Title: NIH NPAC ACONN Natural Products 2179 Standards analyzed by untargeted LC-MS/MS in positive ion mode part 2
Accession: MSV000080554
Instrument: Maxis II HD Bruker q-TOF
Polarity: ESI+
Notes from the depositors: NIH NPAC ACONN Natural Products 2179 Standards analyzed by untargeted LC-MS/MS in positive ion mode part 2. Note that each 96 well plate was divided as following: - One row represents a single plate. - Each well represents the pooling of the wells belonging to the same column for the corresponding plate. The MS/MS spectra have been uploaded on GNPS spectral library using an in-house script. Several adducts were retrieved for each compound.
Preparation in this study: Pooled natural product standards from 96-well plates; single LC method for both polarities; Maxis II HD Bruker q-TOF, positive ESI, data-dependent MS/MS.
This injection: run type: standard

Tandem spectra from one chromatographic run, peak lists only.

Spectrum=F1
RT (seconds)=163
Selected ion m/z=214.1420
peak 72.080 17
peak 73.083 5
peak 76.996 4
peak 86.004 24
peak 95.009 100
peak 95.087 4
peak 95.998 13
peak 104.014 81
peak 116.005 27
peak 119.084 4
peak 125.009 20
peak 128.065 4
peak 135.926 4
peak 136.933 4
peak 138.013 4
peak 141.070 7
peak 146.005 23
peak 152.989 4

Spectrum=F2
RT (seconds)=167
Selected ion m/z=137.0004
peak 74.970 5
peak 77.984 14
peak 78.995 4
peak 82.969 5
peak 86.002 31
peak 86.991 92
peak 87.929 18
peak 87.997 12
peak 95.009 83
peak 95.117 9
peak 95.998 100
peak 100.984 4
peak 104.013 77
peak 109.989 5
peak 116.003 10
peak 116.991 5
peak 120.964 11
peak 134.916 6

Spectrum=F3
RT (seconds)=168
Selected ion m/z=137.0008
peak 76.994 10
peak 77.986 24
peak 78.988 4
peak 80.014 6
peak 86.003 41
peak 86.992 90
peak 87.927 9
peak 87.997 7
peak 90.999 7
peak 95.009 100
peak 95.997 53
peak 99.004 6
peak 102.951 11
peak 104.014 51
peak 105.014 5
peak 107.000 5
peak 108.010 8
peak 125.012 8

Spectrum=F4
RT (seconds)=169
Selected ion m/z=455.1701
peak 79.020 100
peak 107.086 17
peak 109.102 19
peak 129.069 19
peak 142.077 22
peak 152.062 19
peak 155.083 15
peak 157.101 40
peak 165.064 14
peak 167.083 21
peak 185.096 33
peak 187.156 15
peak 195.078 18
peak 213.091 42
peak 229.082 16
peak 241.087 32
peak 259.096 21
peak 437.343 22

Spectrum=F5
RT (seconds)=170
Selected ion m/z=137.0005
peak 77.987 44
peak 86.004 12
peak 86.991 77
peak 87.927 5
peak 87.995 4
peak 95.008 100
peak 95.904 9
peak 95.998 89
peak 97.001 5
peak 98.984 4
peak 104.014 84
peak 105.006 4
peak 107.003 5
peak 108.001 6
peak 116.006 22
peak 118.008 4
peak 118.949 9
peak 125.016 9

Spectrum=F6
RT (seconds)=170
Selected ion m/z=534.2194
peak 85.029 11
peak 98.975 34
peak 116.985 30
peak 134.996 11
peak 135.115 17
peak 153.008 10
peak 176.988 66
peak 191.186 11
peak 194.999 100
peak 199.149 9
peak 213.007 14
peak 233.153 12
peak 237.010 50
peak 255.005 23
peak 423.336 17
peak 456.211 34
peak 456.710 16
peak 525.290 15

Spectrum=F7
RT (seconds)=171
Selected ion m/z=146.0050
peak 72.935 11
peak 74.941 10
peak 77.987 13
peak 85.928 19
peak 85.999 23
peak 86.993 36
peak 87.901 15
peak 90.946 12
peak 91.946 19
peak 95.008 100
peak 95.996 44
peak 104.016 63
peak 108.958 12
peak 116.909 10
peak 123.994 11
peak 134.915 11
peak 135.917 24
peak 136.918 15

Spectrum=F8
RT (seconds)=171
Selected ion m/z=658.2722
peak 109.102 15
peak 121.102 9
peak 137.132 13
peak 219.016 17
peak 237.028 42
peak 261.028 16
peak 279.037 81
peak 323.080 10
peak 411.083 33
peak 465.095 11
peak 514.242 12
peak 525.114 23
peak 555.125 16
peak 580.272 100
peak 580.771 63
peak 581.275 21
peak 615.149 43
peak 616.148 12

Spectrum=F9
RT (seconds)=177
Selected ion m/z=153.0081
peak 79.019 11
peak 88.991 6
peak 96.987 6
peak 97.007 100
peak 101.015 10
peak 102.913 9
peak 104.958 8
peak 104.993 18
peak 108.987 8
peak 110.009 18
peak 118.017 10
peak 122.968 14
peak 127.021 11
peak 138.960 9
peak 139.002 8
peak 140.978 22
peak 141.018 33
peak 141.981 17

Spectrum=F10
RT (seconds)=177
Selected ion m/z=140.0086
peak 78.956 20
peak 78.995 59
peak 79.021 16
peak 80.987 29
peak 93.933 13
peak 94.970 15
peak 97.007 100
peak 97.990 18
peak 99.000 79
peak 106.953 14
peak 109.979 16
peak 110.989 14
peak 111.956 14
peak 119.012 13
peak 122.984 20
peak 124.962 14
peak 124.994 55
peak 125.973 17

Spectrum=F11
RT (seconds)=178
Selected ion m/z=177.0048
peak 76.998 17
peak 77.988 7
peak 86.002 38
peak 86.994 16
peak 95.009 100
peak 96.005 30
peak 97.002 12
peak 104.014 60
peak 105.011 12
peak 107.001 6
peak 108.993 8
peak 116.006 29
peak 117.004 20
peak 117.998 13
peak 125.010 13
peak 126.007 9
peak 146.008 11
peak 147.006 7

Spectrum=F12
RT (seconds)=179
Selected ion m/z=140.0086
peak 78.996 46
peak 79.022 43
peak 80.022 19
peak 80.989 32
peak 97.008 94
peak 98.002 19
peak 99.004 100
peak 104.004 17
peak 104.970 11
peak 110.985 24
peak 116.971 14
peak 118.993 15
peak 122.975 20
peak 123.990 18
peak 124.963 29
peak 125.004 28
peak 126.963 16
peak 127.956 13

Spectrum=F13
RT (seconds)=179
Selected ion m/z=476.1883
peak 94.070 4
peak 129.068 4
peak 130.050 11
peak 142.066 4
peak 149.071 15
peak 166.090 5
peak 168.074 4
peak 181.110 3
peak 199.079 4
peak 288.123 12
peak 316.121 7
peak 344.151 10
peak 390.154 20
peak 391.155 3
peak 430.192 24
peak 431.189 6
peak 458.292 5
peak 476.193 100

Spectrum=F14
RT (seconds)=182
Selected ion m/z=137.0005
peak 71.002 3
peak 77.987 25
peak 86.005 26
peak 86.992 78
peak 87.995 4
peak 92.074 4
peak 95.009 98
peak 95.999 100
peak 97.001 3
peak 99.005 3
peak 103.983 3
peak 104.015 36
peak 105.002 3
peak 107.001 6
peak 108.011 3
peak 113.019 4
peak 116.004 10
peak 125.010 14

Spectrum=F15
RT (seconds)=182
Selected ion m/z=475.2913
peak 91.054 2
peak 109.101 2
peak 123.113 2
peak 137.052 2
peak 148.061 2
peak 149.070 18
peak 149.108 2
peak 173.136 2
peak 179.070 2
peak 193.110 2
peak 212.142 2
peak 224.034 2
peak 239.117 4
peak 270.159 2
peak 363.137 2
peak 457.285 3
peak 458.294 2
peak 475.298 100

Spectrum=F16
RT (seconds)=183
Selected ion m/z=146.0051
peak 70.958 16
peak 72.936 32
peak 80.009 13
peak 86.001 16
peak 86.991 49
peak 88.911 11
peak 90.947 34
peak 95.008 100
peak 95.997 59
peak 97.004 19
peak 99.007 11
peak 104.011 41
peak 105.013 14
peak 108.956 28
peak 109.957 10
peak 116.906 19
peak 124.992 18
peak 134.919 47

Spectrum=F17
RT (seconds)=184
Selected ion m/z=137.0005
peak 74.011 14
peak 74.974 6
peak 76.996 11
peak 77.986 20
peak 78.985 7
peak 86.003 25
peak 86.993 71
peak 87.998 18
peak 95.009 93
peak 95.998 100
peak 97.001 14
peak 102.953 6
peak 104.015 57
peak 104.995 9
peak 107.000 6
peak 109.984 7
peak 116.005 53
peak 116.101 7

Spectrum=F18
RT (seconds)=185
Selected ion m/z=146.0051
peak 70.958 43
peak 86.001 44
peak 86.991 35
peak 90.946 45
peak 95.009 100
peak 95.995 58
peak 97.006 39
peak 100.984 34
peak 102.950 27
peak 104.010 95
peak 108.920 36
peak 117.908 22
peak 118.904 50
peak 119.927 24
peak 124.991 27
peak 125.925 24
peak 129.931 29
peak 134.920 66

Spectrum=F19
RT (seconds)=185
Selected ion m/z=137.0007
peak 74.973 6
peak 76.999 6
peak 77.987 34
peak 78.013 6
peak 85.878 4
peak 86.003 78
peak 86.994 69
peak 87.995 7
peak 91.946 5
peak 95.007 100
peak 95.998 66
peak 97.012 5
peak 102.956 6
peak 104.013 48
peak 107.997 8
peak 116.004 38
peak 118.945 7
peak 121.089 6

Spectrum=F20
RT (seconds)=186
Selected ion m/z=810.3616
peak 100.111 15
peak 111.044 6
peak 131.048 38
peak 153.052 7
peak 154.066 6
peak 263.051 5
peak 320.123 5
peak 395.234 6
peak 404.111 5
peak 404.174 33
peak 420.209 22
peak 446.217 100
peak 447.218 13
peak 448.225 5
peak 462.247 83
peak 463.255 18
peak 464.266 7
peak 763.829 6

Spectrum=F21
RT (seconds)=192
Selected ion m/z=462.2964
peak 91.055 29
peak 105.069 35
peak 107.086 28
peak 120.080 24
peak 131.085 19
peak 133.100 16
peak 145.099 19
peak 159.115 28
peak 172.075 19
peak 181.099 18
peak 279.210 21
peak 280.168 16
peak 320.201 18
peak 336.231 23
peak 426.281 49
peak 444.290 100
peak 445.300 26
peak 462.302 69

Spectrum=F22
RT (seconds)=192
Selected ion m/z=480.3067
peak 91.054 39
peak 95.086 23
peak 105.069 46
peak 107.084 33
peak 119.086 30
peak 120.083 45
peak 131.084 31
peak 133.100 35
peak 157.104 22
peak 159.114 27
peak 173.133 23
peak 280.171 22
peak 322.215 23
peak 426.283 45
peak 444.291 94
peak 445.302 24
peak 462.297 100
peak 463.311 55

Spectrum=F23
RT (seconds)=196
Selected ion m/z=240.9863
peak 83.074 9
peak 84.958 100
peak 87.927 7
peak 102.898 11
peak 102.969 17
peak 116.971 9
peak 119.000 8
peak 130.067 8
peak 134.978 16
peak 135.110 6
peak 152.987 11
peak 162.972 23
peak 164.964 10
peak 173.071 11
peak 180.984 76
peak 198.993 12
peak 200.006 15
peak 202.012 6

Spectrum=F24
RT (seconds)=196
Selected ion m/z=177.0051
peak 76.997 5
peak 77.988 5
peak 86.003 38
peak 86.994 14
peak 87.994 7
peak 95.008 100
peak 96.006 31
peak 97.005 13
peak 104.014 50
peak 105.012 8
peak 107.000 4
peak 108.992 4
peak 116.006 20
peak 117.003 12
peak 118.000 9
peak 125.010 11
peak 126.008 6
peak 147.006 7

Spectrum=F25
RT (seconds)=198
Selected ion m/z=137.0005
peak 71.006 9
peak 74.974 9
peak 76.996 11
peak 77.986 24
peak 78.013 7
peak 86.002 64
peak 86.968 10
peak 86.993 49
peak 87.932 7
peak 87.989 12
peak 95.010 64
peak 95.998 100
peak 102.954 9
peak 104.013 74
peak 105.001 11
peak 107.001 6
peak 116.006 39
peak 125.012 8

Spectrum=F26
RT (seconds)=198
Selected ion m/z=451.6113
peak 136.052 7
peak 143.012 3
peak 164.048 3
peak 179.070 100
peak 180.075 7
peak 224.021 3
peak 242.037 5
peak 261.012 3
peak 268.043 7
peak 279.048 3
peak 285.022 5
peak 292.053 19
peak 310.061 24
peak 328.070 13
peak 329.076 3
peak 352.067 3
peak 436.088 3
peak 442.082 6

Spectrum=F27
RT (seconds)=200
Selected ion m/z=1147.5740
peak 85.026 22
peak 91.038 25
peak 111.044 20
peak 127.037 21
peak 129.054 30
peak 141.017 99
peak 145.049 38
peak 147.065 33
peak 149.132 14
peak 159.028 33
peak 163.060 100
peak 205.195 13
peak 273.096 13
peak 309.116 33
peak 321.082 24
peak 339.092 58
peak 423.365 30
peak 483.386 27

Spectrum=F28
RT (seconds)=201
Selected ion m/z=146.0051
peak 71.929 13
peak 72.925 8
peak 77.985 15
peak 79.014 8
peak 85.999 35
peak 86.993 34
peak 89.939 8
peak 90.946 6
peak 95.008 100
peak 95.997 34
peak 99.131 10
peak 100.938 7
peak 101.943 7
peak 104.014 85
peak 106.925 9
peak 116.005 8
peak 134.919 21
peak 137.939 7

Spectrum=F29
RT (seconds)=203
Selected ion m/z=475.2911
peak 91.053 2
peak 119.086 2
peak 120.080 3
peak 149.075 2
peak 158.097 2
peak 184.109 1
peak 268.207 3
peak 280.206 1
peak 282.221 1
peak 296.201 5
peak 298.164 2
peak 299.171 2
peak 308.204 2
peak 310.215 4
peak 311.222 2
peak 457.286 12
peak 458.291 5
peak 475.297 100

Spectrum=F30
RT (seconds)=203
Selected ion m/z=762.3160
peak 107.084 28
peak 137.130 61
peak 147.115 31
peak 161.134 47
peak 173.132 47
peak 177.003 40
peak 203.025 47
peak 219.019 31
peak 237.047 38
peak 245.028 38
peak 247.225 30
peak 279.040 100
peak 301.019 28
peak 305.171 38
peak 395.079 60
peak 419.335 28
peak 557.105 46
peak 703.175 29
